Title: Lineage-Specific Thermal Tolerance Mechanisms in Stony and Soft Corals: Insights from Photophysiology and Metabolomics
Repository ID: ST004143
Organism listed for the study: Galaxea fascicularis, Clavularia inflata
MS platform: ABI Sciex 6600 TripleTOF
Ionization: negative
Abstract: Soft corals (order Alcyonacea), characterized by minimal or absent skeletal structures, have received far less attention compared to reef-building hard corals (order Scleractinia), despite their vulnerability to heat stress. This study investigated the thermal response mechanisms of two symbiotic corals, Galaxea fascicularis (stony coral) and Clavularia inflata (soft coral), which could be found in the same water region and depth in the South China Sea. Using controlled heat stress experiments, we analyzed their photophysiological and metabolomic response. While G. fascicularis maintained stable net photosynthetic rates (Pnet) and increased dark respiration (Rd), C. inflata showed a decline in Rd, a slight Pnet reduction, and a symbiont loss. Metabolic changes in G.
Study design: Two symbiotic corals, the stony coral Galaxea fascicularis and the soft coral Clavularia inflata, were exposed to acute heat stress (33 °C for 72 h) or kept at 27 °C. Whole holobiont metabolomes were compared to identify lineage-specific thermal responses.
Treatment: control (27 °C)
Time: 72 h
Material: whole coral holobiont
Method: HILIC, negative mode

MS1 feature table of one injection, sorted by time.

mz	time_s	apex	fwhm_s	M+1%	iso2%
419.255	57	1.7e4	5	25	-
878.530	57	1.6e4	3	24	-
383.108	57	1.5e4	6	-	-
291.098	57	1.4e4	4	-	-
297.171	57	1.3e4	4	-	-
295.226	57	1.2e4	8	-	-
275.068	57	1.2e4	6	-	-
267.195	57	9.4e3	19	-	-
886.480	57	8.4e3	10	54	-
873.514	57	6.2e3	6	-	-
247.134	57	5.8e3	6	-	-
351.081	57	5.7e3	6	-	-
271.984	57	5.4e3	15	-	-
838.481	57	5.2e3	5	-	-
263.164	57	3.9e3	3	-	-
245.058	57	2.8e3	6	-	-
173.003	57	2.7e3	3	-	-
597.071	58	3.8e4	6	21	93
293.077	58	2.9e4	3	-	-
529.166	58	2.6e4	4	21	-
219.074	58	1.2e4	3	-	-
431.136	58	7.4e3	6	-	-
834.455	58	6.9e3	10	-	-
463.033	58	5.5e3	5	-	-
833.454	58	5.5e3	8	-	-
299.257	58	5.4e3	3	-	-
249.081	58	5.1e3	3	-	-
1009.443	58	4.2e3	8	-	-
369.263	58	3.8e3	3	-	-
433.141	58	3.1e3	6	-	-
605.275	58	6.4e3	4	-	-
410.220	58	6.1e3	8	-	-
863.529	58	5.4e3	3	-	-
1035.468	58	5.3e3	12	67	-
689.195	58	5.2e3	3	-	-
862.477	58	4.8e3	3	-	-
989.477	58	4.1e3	8	-	-
1009.453	58	3.4e3	7	-	-
573.243	58	3.0e3	8	-	-
204.067	58	2.1e3	4	-	-
291.196	59	3.5e4	4	19	-
593.214	59	3.0e4	11	23	10
1011.463	59	2.0e4	13	-	-
391.223	59	2.0e4	10	-	-
890.562	59	1.8e4	9	57	72
260.980	59	8.5e3	11	-	-
885.481	59	8.2e3	11	-	-
824.510	59	7.2e3	6	-	-
836.472	59	6.1e3	9	-	-
571.238	59	5.2e3	11	-	-
703.196	59	5.1e3	13	-	-
826.515	59	4.8e3	8	-	-
569.225	59	4.7e3	9	-	-
328.930	59	2.8e3	3	-	-
859.468	59	2.8e3	5	-	-
269.128	59	2.7e3	6	-	-
1037.478	60	2.6e4	13	52	-
1013.467	60	1.9e4	13	49	-
1040.485	60	1.1e4	11	42	-
230.998	60	9.7e3	13	-	-
257.226	60	9.1e3	4	-	-
258.982	60	8.0e3	10	-	-
487.089	60	7.7e3	4	-	-
465.033	60	6.8e3	9	-	-
365.015	60	6.6e3	3	-	-
429.122	60	4.3e3	7	-	-
324.039	60	3.8e3	13	-	-
481.197	60	1.3e4	4	-	-
878.545	60	1.2e4	4	43	-
473.151	60	6.4e3	5	-	-
508.288	60	5.4e3	5	-	-
273.059	60	4.5e3	12	-	-
463.131	61	2.3e4	4	22	101
155.071	61	1.4e4	6	-	-
571.310	61	1.4e4	5	-	-
479.198	61	1.3e4	3	-	-
397.124	61	1.2e4	7	-	-
864.539	61	1.2e4	11	-	-
888.547	61	8.2e3	6	-	-
891.561	61	6.9e3	7	-	-
485.091	61	5.9e3	4	-	-
313.914	61	4.9e3	4	-	-
267.139	61	4.6e3	9	-	-
835.465	61	4.3e3	6	-	-
597.122	61	4.0e3	3	-	-
566.330	61	3.0e3	5	-	-
299.201	61	2.8e4	5	-	-
393.226	61	1.8e4	6	31	-
515.151	61	1.5e4	5	24	-
862.542	61	1.0e4	6	47	-
721.499	61	3.7e3	21	-	-
256.996	61	3.7e3	8	-	-
997.549	61	2.8e3	4	-	-
826.593	62	2.9e4	13	55	39
865.514	62	2.8e4	12	51	-
824.578	62	1.3e4	14	59	-
399.273	62	8.4e3	3	-	-
369.020	62	7.1e3	16	-	-
433.101	62	5.8e3	6	-	-
235.134	62	5.5e3	3	-	-
226.307	62	4.8e3	11	-	-
211.010	62	4.4e3	5	-	-
315.913	62	4.3e3	5	-	-
408.242	62	3.2e3	9	-	-
572.272	63	1.3e4	7	-	-
858.604	63	8.6e3	7	50	94
810.644	63	7.0e3	5	-	-
882.587	63	6.9e3	9	43	-
236.094	63	5.9e3	8	-	-
802.558	63	5.4e3	11	-	-
446.201	63	4.8e3	6	-	-
812.547	63	4.5e3	11	-	-
852.610	63	4.2e3	10	-	-
588.334	63	4.0e3	3	-	-
854.626	63	1.3e4	10	50	-
572.268	63	9.9e3	9	-	-
830.580	63	9.6e3	9	-	-
169.014	63	6.7e3	11	-	-
992.566	63	5.4e3	10	-	-
857.605	63	5.2e3	7	-	-
911.579	63	4.6e3	7	-	-
780.582	63	4.6e3	16	-	-
834.581	63	4.5e3	14	-	-
910.615	63	4.4e3	7	-	-
318.120	63	4.1e3	8	-	-
381.096	63	4.0e3	7	-	-
900.639	63	3.9e3	5	-	-
796.627	63	3.9e3	5	-	-
727.283	63	3.8e3	4	-	-
802.547	63	3.7e3	9	-	-
551.201	63	3.1e3	11	-	-
803.551	63	3.1e3	7	-	-
96.960	63	2.8e3	22	-	-
870.548	63	2.7e3	3	-	-
129.055	64	1.8e4	12	-	-
884.601	64	1.3e4	14	55	-
782.613	64	9.6e3	7	44	-
829.572	64	9.4e3	8	-	-
383.277	64	9.2e3	8	-	-
993.536	64	7.2e3	11	-	-
912.629	64	6.8e3	15	59	-
293.176	64	6.4e3	8	-	-
867.521	64	6.2e3	11	-	-
845.604	64	5.3e3	5	72	-
833.577	64	5.0e3	20	-	-
439.195	64	4.8e3	7	-	-
844.591	64	4.7e3	6	-	-
230.023	64	4.6e3	5	-	-
808.628	64	4.6e3	5	-	-
816.573	64	4.5e3	23	-	-
212.006	64	4.5e3	9	-	-
139.076	64	4.4e3	11	-	-
223.029	64	3.9e3	25	-	-
345.085	64	3.9e3	19	-	-
527.251	64	3.8e3	30	-	-
339.195	64	3.6e3	14	-	-
259.013	64	3.6e3	10	-	-
154.051	64	3.4e3	4	-	-
725.287	64	3.4e3	3	-	-
725.528	64	3.2e3	11	-	-
193.123	64	3.1e3	12	-	-
929.526	64	3.0e3	7	-	-
776.560	64	2.5e3	5	-	-
558.285	64	2.4e3	5	-	-
175.007	65	8.5e3	9	-	-
285.052	65	5.8e3	7	-	-
269.211	65	5.7e3	9	-	-
645.360	65	5.2e3	4	-	-
754.571	65	4.8e3	12	-	-
862.613	65	4.7e3	14	-	-
292.083	65	3.8e3	17	-	-
223.133	65	3.7e3	3	-	-
175.112	65	3.7e3	15	-	-
681.341	65	3.6e3	5	-	-
969.524	65	3.4e3	11	-	-
260.055	65	3.4e3	5	-	-
233.117	65	3.2e3	7	-	-
655.330	65	2.7e3	4	-	-
125.060	65	2.4e3	3	-	-
277.091	65	3.4e4	20	-	-
157.123	65	1.1e4	92	-	-
251.127	65	5.6e3	9	-	-
233.990	65	5.1e3	7	-	-
524.282	66	3.4e4	11	34	7
245.033	66	2.4e4	11	-	-
565.213	66	2.3e4	20	-	-
271.227	66	1.5e4	8	-	-
506.274	66	9.0e3	11	38	-
358.119	66	7.2e3	5	-	-
596.443	66	6.6e3	12	-	-
217.097	66	6.4e3	9	-	-
837.482	66	6.3e3	12	-	-
622.321	66	4.8e3	7	-	-
346.104	66	4.7e3	10	-	-
261.007	66	4.2e3	44	-	-
995.536	66	4.2e3	5	-	-
119.976	66	3.6e3	21	-	-
504.259	66	2.9e3	10	-	-
313.098	66	2.9e3	5	-	-
94.980	66	2.4e3	4	-	-
194.045	66	2.3e3	9	-	-
116.929	67	3.9e4	61	-	-
406.125	67	1.7e4	30	22	-
562.313	67	1.4e4	14	33	-
839.496	67	1.3e4	9	-	-
184.134	67	1.1e4	13	-	-
169.086	67	7.7e3	13	-	-
190.087	67	7.1e3	9	-	-
395.145	67	6.6e3	9	-	-
182.999	67	6.3e3	13	-	-
841.509	67	6.3e3	12	-	-
274.091	67	5.9e3	22	-	-
317.086	67	5.7e3	9	-	-
237.034	67	5.5e3	14	-	-
726.550	67	5.4e3	11	-	-
475.227	67	5.1e3	9	-	-
237.085	67	4.5e3	13	-	-
117.928	67	4.5e3	55	-	-
790.550	67	4.4e3	9	-	-
371.198	67	4.3e3	6	-	-
417.185	67	4.2e3	11	-	-
177.034	67	3.5e3	7	-	-
172.025	67	3.5e3	18	-	-
553.266	67	3.4e3	5	-	-
831.578	67	3.3e3	11	-	-
284.267	67	2.8e3	19	-	-
554.264	67	2.7e3	11	-	-
273.221	68	5.7e3	9	-	-
334.162	68	4.3e3	9	-	-
465.026	68	3.5e3	9	-	-
525.190	68	3.2e3	12	-	-
206.046	68	3.2e3	17	-	-
272.103	68	2.8e3	11	-	-
188.002	68	1.5e4	20	-	-
231.099	68	6.7e3	11	-	-
566.215	68	6.0e3	17	-	-
271.205	68	3.7e3	5	-	-
143.107	68	3.4e3	26	-	-
553.179	68	3.2e3	3	-	-
161.096	68	2.5e3	5	-	-
171.077	69	2.3e4	10	-	-
228.124	69	1.3e4	11	-	-
137.060	69	1.2e4	13	-	-
126.056	69	4.0e3	18	-	-
453.249	69	3.8e3	6	-	-
289.078	69	2.6e4	30	-	-
524.186	69	1.1e4	15	-	-
239.062	69	6.9e3	20	-	-
790.496	69	6.7e3	4	-	-
357.206	69	5.9e3	16	-	-
168.066	69	2.9e3	14	-	-
570.298	69	2.7e3	8	-	-
813.481	70	2.4e4	11	51	-
789.481	70	1.1e4	11	36	-
203.034	70	8.0e3	19	-	-
358.123	70	7.2e3	22	-	-
844.599	70	4.9e3	5	-	-
221.117	70	4.3e3	13	-	-
220.067	70	4.1e3	18	-	-
125.928	70	4.0e3	60	-	-
637.264	70	3.0e3	5	-	-
811.465	70	2.5e3	3	-	-
292.122	71	2.1e4	14	21	-
89.024	71	1.6e4	30	-	-
815.493	71	1.2e4	14	35	-
261.055	71	1.1e4	37	-	-
403.260	71	9.7e3	11	-	-
349.237	71	7.2e3	9	-	-
180.031	71	7.0e3	26	-	-
236.092	71	6.3e3	13	-	-
207.046	71	4.9e3	19	-	-
187.076	71	4.5e3	19	-	-
121.029	71	4.4e3	75	-	-
594.341	71	4.1e3	9	-	-
323.114	71	3.9e3	20	-	-
227.201	71	3.8e3	41	-	-
336.081	71	3.7e3	9	-	-
628.307	71	3.7e3	11	-	-
253.095	71	3.4e3	5	-	-
148.040	71	2.2e4	20	16	-
235.069	71	8.7e3	26	-	-
203.070	71	8.4e3	17	-	-
150.055	71	7.0e3	19	-	-
830.570	71	5.8e3	5	-	-
787.467	71	5.0e3	11	-	-
285.077	71	4.3e3	16	-	-
211.026	71	3.6e3	12	-	-
256.081	71	2.7e3	12	-	-
635.451	71	2.2e3	5	-	-
817.513	72	3.3e4	12	52	-
771.516	72	2.6e4	11	-	-
305.103	72	7.5e3	22	-	-
239.294	72	7.5e3	17	-	-
553.267	72	3.3e3	6	-	-
387.181	72	2.7e3	8	-	-
107.061	72	2.6e3	13	-	-
503.090	73	1.2e4	16	24	-
347.221	73	6.4e3	6	-	-
141.055	73	5.7e3	7	-	-
215.103	73	4.7e3	12	-	-
344.028	73	2.9e3	10	-	-
513.078	73	2.4e3	7	-	-
371.189	73	2.2e3	7	-	-
275.016	73	2.2e3	9	-	-
208.064	73	3.2e4	22	-	-
243.017	73	1.1e4	10	-	-
293.211	73	5.5e3	7	-	-
621.435	73	5.4e3	7	-	-
220.146	73	3.3e3	36	-	-
199.133	74	2.1e4	8	15	-
566.309	74	1.5e4	9	26	-
744.495	74	9.4e3	14	52	-
785.451	74	4.8e3	12	-	-
423.200	74	2.9e3	6	-	-
606.156	75	2.6e4	12	30	-
481.108	75	2.0e4	12	26	-
413.180	75	1.4e4	9	25	-
554.162	75	1.4e4	16	-	-
991.561	75	9.3e3	20	-	-
217.144	75	8.0e3	5	-	-
366.100	75	7.4e3	18	-	-
208.019	75	6.7e3	40	-	-
195.445	75	6.2e3	17	-	-
186.041	75	4.2e3	31	-	-
111.045	75	3.3e3	15	-	-
236.060	75	2.7e3	6	-	-
731.203	75	7.9e3	16	-	-
581.172	75	4.8e3	16	-	-
369.093	75	3.2e3	18	-	-
476.176	75	3.2e3	5	-	-
163.049	75	2.2e3	5	-	-
291.195	76	2.4e4	6	21	-
743.494	76	2.2e4	10	-	-
232.062	76	1.0e4	23	-	-
273.185	76	9.7e3	6	-	-
281.067	76	5.3e3	24	-	-
317.078	76	4.9e3	12	-	-
259.069	76	4.6e3	35	-	-
779.498	76	3.0e3	6	-	-
804.604	76	2.9e3	4	-	-
245.058	76	2.8e3	8	-	-
183.004	76	2.4e3	9	-	-
761.450	77	2.5e4	13	49	-
231.067	77	2.4e4	22	-	-
379.248	77	2.3e4	28	18	-
347.185	77	2.2e4	23	18	-
548.296	77	1.9e4	11	35	-
258.062	77	1.6e4	30	-	-
250.074	77	1.3e4	36	-	-
178.050	77	1.1e4	18	-	-
139.040	77	9.9e3	22	-	-
300.039	77	9.0e3	18	-	-
262.071	77	8.9e3	36	-	-
218.045	77	8.7e3	21	-	-
229.061	77	5.6e3	18	-	-
763.040	77	5.3e3	10	-	-
170.996	77	5.0e3	14	-	-
761.033	77	4.1e3	12	-	-
199.064	77	3.6e3	14	-	-
213.066	77	3.2e3	13	-	-
283.117	77	2.9e3	10	-	-
260.055	77	2.6e3	3	-	-
219.065	77	1.8e4	20	-	-
290.069	77	1.8e4	21	-	-
257.057	77	1.3e4	25	-	-
275.069	77	1.0e4	26	-	-
221.068	77	9.2e3	7	-	-
204.066	77	8.9e3	19	-	-
339.976	77	6.2e3	15	-	-
138.056	77	5.5e3	23	-	-
335.087	77	5.2e3	19	-	-
380.058	77	5.1e3	20	-	-
403.131	77	4.9e3	20	-	-
140.035	77	4.8e3	36	-	-
633.168	77	4.8e3	12	-	-
244.061	77	4.5e3	17	-	-
465.021	77	4.3e3	12	-	-
435.285	77	4.1e3	7	-	-
136.007	77	3.8e3	25	-	-
141.019	77	3.3e3	24	-	-
201.059	77	3.1e3	6	-	-
939.610	77	2.8e3	4	-	-
174.055	77	2.5e3	5	-	-
757.504	78	2.5e4	24	51	16
264.087	78	1.6e4	18	-	-
308.087	78	9.0e3	32	-	-
739.452	78	7.2e3	11	-	-
136.040	78	5.4e3	24	-	-
163.018	78	5.4e3	26	-	-
294.137	78	5.0e3	41	-	-
652.265	78	3.0e3	8	-	-
412.239	78	2.9e3	5	-	-
453.147	78	2.4e3	10	-	-
97.029	79	2.4e4	43	-	-
267.062	79	2.3e4	32	-	-
214.071	79	9.8e3	19	-	-
183.102	79	3.5e3	22	-	-
954.569	79	3.3e3	5	-	-
223.072	79	2.7e4	27	9	-
287.087	79	1.6e4	36	-	-
